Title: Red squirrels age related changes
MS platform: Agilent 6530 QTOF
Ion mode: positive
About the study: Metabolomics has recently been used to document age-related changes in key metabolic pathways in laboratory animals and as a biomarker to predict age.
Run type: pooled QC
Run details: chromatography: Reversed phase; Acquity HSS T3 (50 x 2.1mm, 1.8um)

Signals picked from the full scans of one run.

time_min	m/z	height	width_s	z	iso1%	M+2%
18.42	616.178	1.5e5	5	1	39	10
18.55	538.281	3.4e4	9	1	33	11
18.55	554.247	1.8e4	10	1	33	12
18.56	498.290	5.6e4	9	1	30	10
18.56	480.279	2.9e4	9	1	31	10
18.56	371.220	1.7e4	5	1	26	7
18.58	460.212	1.7e4	6	-	-	-
18.58	404.302	1.6e4	6	1	25	5
18.59	437.199	1.2e5	5	1	26	4
18.59	415.213	8.4e4	5	1	27	5
18.59	459.200	6.9e4	5	-	-	-
18.59	302.216	6.7e4	5	1	18	6
18.59	432.239	4.1e4	5	1	29	6
18.59	137.060	3.5e4	5	1	10	-
18.59	454.244	2.8e4	5	1	27	7
18.78	237.150	1.7e4	5	1	13	-
18.99	84.960	3.3e4	589	-	-	-
19.01	580.370	4.0e4	6	1	33	8
19.03	249.183	4.6e4	5	1	17	-
19.03	191.180	2.1e4	5	1	14	-
19.03	209.190	1.5e4	5	1	19	-
19.16	125.987	9.0e4	560	-	-	-
19.28	249.183	4.1e4	5	1	15	4
19.28	191.180	2.0e4	5	1	16	-
19.37	970.921	1.8e4	5	1	27	-
19.37	971.499	1.7e4	15	-	-	-
19.38	970.934	1.8e4	12	1	27	-
19.39	971.218	2.7e4	15	-	-	-
19.39	971.076	2.3e4	15	-	-	-
19.40	971.358	2.2e4	14	-	-	-
19.40	850.062	1.5e4	13	-	-	-
19.40	849.939	1.5e4	16	-	-	-
19.43	461.216	4.3e4	5	1	25	6
19.43	137.060	1.8e4	5	1	9	-
19.43	418.318	1.5e5	5	1	25	5
19.43	439.234	1.8e4	5	-	-	-
19.47	411.179	4.8e4	6	1	25	5
19.47	299.201	1.6e4	5	1	23	6
19.51	293.209	1.6e4	5	1	20	10
19.52	969.358	1.6e4	14	-	-	-
